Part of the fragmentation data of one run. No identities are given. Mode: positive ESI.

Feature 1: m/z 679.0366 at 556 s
MAJOR (50-100%): [365.1345 679.0265]
MODERATE (10-50%): [115.1121 173.1529 337.1086 366.1385 674.9774 675.4707 675.9754 676.4755 677.4504]
MINOR (0-10%): [283.2517 338.1095 670.5135]

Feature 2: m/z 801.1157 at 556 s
MAJOR (50-100%): [117.0896 173.1518 233.1747]
MODERATE (10-50%): [115.1098 116.1161 175.1307 231.1947 291.2140 299.2399 327.7575 356.7899 405.3230 797.5771 799.5596]

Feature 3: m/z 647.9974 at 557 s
MAJOR (50-100%): [173.1533]
MODERATE (10-50%): [115.1101 117.0909 174.1563 175.1301 231.1958 289.2359 291.2160 337.1055 349.2584 465.3321 523.3864 561.4208 645.9565]

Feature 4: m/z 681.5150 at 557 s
MAJOR (50-100%): [678.5260 679.0281 679.5292 681.5107]
MODERATE (10-50%): [337.1060 365.1377 677.9556 678.4515]
MINOR (0-10%): [255.2320 366.1382 367.1488 670.0130 677.4481 679.9612]

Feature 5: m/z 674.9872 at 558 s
MAJOR (50-100%): [173.1548 666.4640 670.9689 671.4740 671.9728]
MODERATE (10-50%): [175.1335 231.1965 255.2332 269.7207 337.1048 365.1338 666.9655 670.5089 672.4981]

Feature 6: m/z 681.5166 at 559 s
MAJOR (50-100%): [678.5237 679.0260 679.5278]
MODERATE (10-50%): [337.1045 365.1363 366.1364 677.9503 678.4576]
MINOR (0-10%): [115.1110 117.0922 173.1519 233.1717 677.4542 678.9542]

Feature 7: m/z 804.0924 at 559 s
MAJOR (50-100%): [173.1542 801.0994 801.6021]
MODERATE (10-50%): [115.1118 117.0896 159.1382 175.1339 231.1954 233.1738 234.1765 291.2151 356.7821 802.0957 804.0819]

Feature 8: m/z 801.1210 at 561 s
MAJOR (50-100%): [115.1119 173.1527 231.1965]
MODERATE (10-50%): [117.0894 175.1289 233.1713 289.2387 356.7847 359.2635 369.2643 394.8123 452.8427 654.4475 669.4628]

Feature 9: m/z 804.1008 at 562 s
MAJOR (50-100%): [117.0916 173.1539 801.1018 801.6036]
MODERATE (10-50%): [115.1119 174.1573 231.1972 233.1738 241.1997 272.1947 289.2375 298.7377 330.2406 802.1072]

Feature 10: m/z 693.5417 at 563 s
MAJOR (50-100%): [115.1147 173.1512 175.1316 687.4899 691.5019]
MODERATE (10-50%): [135.0491 135.1185 174.1559 273.1797 467.3142 686.1320 688.0146 691.4559 691.8568]

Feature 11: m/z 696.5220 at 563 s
MAJOR (50-100%): [693.5310 694.0328]
MODERATE (10-50%): [117.0929 173.1525 231.1932 323.2938 685.0162 694.2076 694.5355]
MINOR (0-10%): [95.0828 232.1832 679.4564 692.5179 693.7220]

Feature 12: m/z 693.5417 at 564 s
MAJOR (50-100%): [115.1107 173.1548 685.0259 685.5295]
MODERATE (10-50%): [117.0914 123.9410 174.1566 175.1301 231.1981 269.2441 289.2444 686.0259 687.9905 691.5264]

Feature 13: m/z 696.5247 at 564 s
MAJOR (50-100%): [693.5310 694.0322]
MODERATE (10-50%): [117.0905 173.1537 685.5131 694.5295]
MINOR (0-10%): [175.1316 255.1594 298.7358 562.0016 686.0295 686.5223 693.8757 694.2070]

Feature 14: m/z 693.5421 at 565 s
MAJOR (50-100%): [173.1519 685.0169]
MODERATE (10-50%): [115.1135 117.0917 175.1326 231.1959 233.1728 269.7206 272.1977 327.7641 685.5142 686.0219 687.4968 690.7432]

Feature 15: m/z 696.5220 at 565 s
MAJOR (50-100%): [693.5308 694.0311]
MODERATE (10-50%): [117.0908 173.1535 694.5344]
MINOR (0-10%): [115.1110 175.1333 231.1950 269.7166 298.7400 463.3684 685.0222 685.5154 693.8694]

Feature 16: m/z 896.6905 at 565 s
MAJOR (50-100%): [173.1538]
MODERATE (10-50%): [115.0725 115.1116 117.0928 175.1338 231.2005 409.2985 611.3055 812.0802 814.5626 815.0617 820.0341 892.9459 894.7466]

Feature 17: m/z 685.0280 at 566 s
MAJOR (50-100%): [685.0190]
MODERATE (10-50%): [101.1015 115.1136 117.0885 173.1530 231.1954 233.1739 269.7215 289.2388 298.7438 299.2492 414.8265 682.5511 683.4931]

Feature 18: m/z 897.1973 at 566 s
MAJOR (50-100%): [115.1111 117.0911 173.1521 814.5749]
MODERATE (10-50%): [159.1389 176.1364 185.1369 231.1957 233.1736 630.4321 804.4415 815.0768 815.5688 894.8306]

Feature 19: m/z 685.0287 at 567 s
MAJOR (50-100%): [173.1546 685.0188]
MODERATE (10-50%): [115.1130 117.0928 175.1331 231.1968 233.1784 269.7208 289.2357 298.7398 301.2145 327.7585 328.2645 357.2856]

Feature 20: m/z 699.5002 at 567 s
MAJOR (50-100%): [696.0083 696.5115 697.0120]
MODERATE (10-50%): [697.5159]
MINOR (0-10%): [115.1118 117.0910 173.1540 243.1773 272.1969 687.4993 687.9944 689.0671 695.5432 697.1589]

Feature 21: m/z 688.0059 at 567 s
MAJOR (50-100%): [173.1543 298.7410 685.0137 685.5226 686.0226]
MODERATE (10-50%): [115.1108 117.0930 214.1547 231.1946 233.1737 327.7632 330.2366 385.7979 687.9971]

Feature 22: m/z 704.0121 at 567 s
MAJOR (50-100%): [365.1350]
MODERATE (10-50%): [115.1142 117.0935 157.1238 173.1591 255.2309 269.7207 283.2672 366.1471 542.8994 699.9853 700.4953 700.9968 702.1787]

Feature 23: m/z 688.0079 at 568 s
MAJOR (50-100%): [685.0179 685.5190]
MODERATE (10-50%): [115.1110 117.0915 173.1533 175.1327 231.1971 233.1739 269.7206 270.2234 289.2370 298.7393 327.7608 686.0206]

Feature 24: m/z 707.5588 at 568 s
MAJOR (50-100%): [365.1358]
MODERATE (10-50%): [99.0787 115.1127 283.2619 321.2559 366.1422 369.7874 670.9684 703.9990 704.4973 704.5607 704.6067 704.9988 706.0041]

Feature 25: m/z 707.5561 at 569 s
MAJOR (50-100%): [365.1353 707.5460]
MODERATE (10-50%): [703.9937 704.4978 704.9979 705.4946 706.0026]
MINOR (0-10%): [115.1144 117.0914 173.1549 366.1369 696.4864 703.7420 703.8860]

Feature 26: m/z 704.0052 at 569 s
MAJOR (50-100%): [703.9955]
MODERATE (10-50%): [173.1529 365.1343 699.9891 700.4926]
MINOR (0-10%): [115.1146 231.1956 337.1119 366.1350 619.4041 695.9910 699.5009 700.8760 700.9927]

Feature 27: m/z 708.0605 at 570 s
MAJOR (50-100%): [704.5012 706.4742 708.0499]
MODERATE (10-50%): [173.1557 365.1360 366.1404 703.9953 705.0009 705.5023 705.9960]
MINOR (0-10%): [115.1113 117.0900 255.2278 685.0157]

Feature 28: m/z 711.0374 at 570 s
MAJOR (50-100%): [707.5457 708.0469 708.5474]
MODERATE (10-50%): [117.0900 173.1527 231.1927 365.1336 366.1404 706.9764 707.4719 707.9772 708.6359 709.0502]
MINOR (0-10%): [521.4088]

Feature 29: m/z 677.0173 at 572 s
MAJOR (50-100%): [173.1531 337.1056 365.1349]
MODERATE (10-50%): [117.0917 175.1369 231.1941 232.1772 232.1972 233.1727 283.2606 291.2115 338.1068 366.1353 674.6229]

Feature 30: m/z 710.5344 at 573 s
MAJOR (50-100%): [707.5458 708.0488]
MODERATE (10-50%): [365.1360 706.9724 707.4745 707.9804 708.5493 710.5242]
MINOR (0-10%): [115.1120 117.0897 173.1538 366.1342 443.6863 699.0405]

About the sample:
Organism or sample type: Homo sapiens
Mass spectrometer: maXis
Study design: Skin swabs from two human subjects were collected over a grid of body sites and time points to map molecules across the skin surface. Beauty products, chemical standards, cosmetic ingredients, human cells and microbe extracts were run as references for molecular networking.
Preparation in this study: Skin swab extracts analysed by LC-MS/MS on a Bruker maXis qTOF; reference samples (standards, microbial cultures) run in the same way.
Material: skin swab
Data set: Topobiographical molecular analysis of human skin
